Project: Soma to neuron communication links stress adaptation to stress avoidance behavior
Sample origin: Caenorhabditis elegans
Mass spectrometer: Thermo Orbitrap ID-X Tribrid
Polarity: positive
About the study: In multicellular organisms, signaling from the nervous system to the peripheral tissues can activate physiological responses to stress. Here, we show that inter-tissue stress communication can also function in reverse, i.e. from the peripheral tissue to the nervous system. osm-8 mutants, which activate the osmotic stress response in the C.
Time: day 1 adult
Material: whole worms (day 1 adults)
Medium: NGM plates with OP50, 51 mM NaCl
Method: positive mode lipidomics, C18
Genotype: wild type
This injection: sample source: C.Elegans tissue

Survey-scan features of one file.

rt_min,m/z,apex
7.69,758.5330,3.0e5
7.69,748.4904,1.9e5
7.69,915.6588,1.8e5
7.69,945.6695,1.6e5
7.72,782.4973,1.6e5
7.74,760.5479,2.7e5
7.74,776.5433,2.1e5
7.74,476.2851,1.8e5
7.77,738.5065,7.4e5
7.77,690.5066,5.5e5
7.77,788.5792,3.6e5
7.77,448.2905,2.7e5
7.77,283.1539,2.1e5
7.77,413.2662,2.0e5
7.77,388.2693,1.8e5
7.77,782.5326,1.8e5
7.77,386.2538,1.6e5
7.79,670.4678,8.5e5
7.79,698.4989,5.5e5
7.79,711.4946,3.8e5
7.79,736.4917,3.6e5
7.79,808.4877,2.6e5
7.79,332.2067,2.4e5
7.79,334.2224,2.3e5
7.79,408.2591,2.2e5
7.79,392.2643,1.9e5
7.79,1456.9879,1.8e5
7.79,290.1961,1.6e5
7.82,854.5688,1.6e6
7.82,362.2172,6.9e5
7.82,790.5381,5.0e5
7.82,436.3421,4.7e5
7.82,390.2485,2.8e5
7.84,756.5445,8.2e5
7.84,812.5434,2.7e5
7.84,726.5068,2.6e5
7.84,360.2381,2.2e5
7.84,462.3061,1.7e5
7.87,834.5631,2.4e5
7.92,696.4832,3.4e5
7.92,739.5107,3.2e5
7.92,827.0387,2.1e5
7.92,750.5034,2.0e5
7.92,1483.0037,1.9e5
7.95,710.4754,1.7e6
7.95,814.5366,8.0e5
7.95,1217.8209,3.6e5
7.95,921.6681,2.1e5
7.97,815.5419,7.9e5
7.97,805.5962,6.4e5
7.97,804.6171,6.0e5
7.97,707.5696,2.1e5
8.00,804.6030,1.7e6
8.00,891.6567,2.9e5
8.00,842.5107,2.3e5
8.02,1218.3206,3.9e5
8.02,816.0453,3.8e5
8.02,1198.8125,3.8e5
8.02,852.5528,3.2e5
8.02,905.6723,2.3e5
8.02,888.6229,1.8e5
8.02,805.1661,1.6e5
8.05,804.5036,1.5e6
8.05,804.4748,3.7e5
8.07,804.5927,1.2e6
8.07,766.4917,1.2e6
8.07,766.5744,1.1e6
8.07,767.4952,5.7e5
8.07,354.3729,4.5e5
8.07,766.4785,3.6e5
8.07,766.4649,1.8e5
8.10,1482.0517,4.3e5
8.10,796.5346,3.2e5
8.10,853.6443,2.6e5
8.10,778.0280,2.2e5
8.10,1179.3029,1.8e5
8.12,824.5910,1.7e6
8.15,736.4916,8.8e5
8.15,839.5550,5.4e5
8.15,802.5966,1.6e5
8.17,786.5067,1.1e6
8.17,812.5908,4.1e5
8.17,450.2696,1.8e5
8.17,285.1696,1.7e5
8.20,776.5197,1.1e6
8.20,686.4754,4.7e5
8.20,705.5544,4.6e5
8.22,362.2173,6.3e5
8.22,393.4091,4.4e5
8.22,406.2435,3.1e5
8.22,420.2592,2.9e5
8.22,309.3263,2.7e5
8.22,408.2591,1.9e5
8.22,836.5788,1.8e5
8.22,464.2852,1.6e5
8.25,796.5121,6.8e5
8.25,678.5067,4.1e5
8.25,404.2642,2.7e5
8.25,335.3672,2.4e5
8.25,418.2435,2.1e5
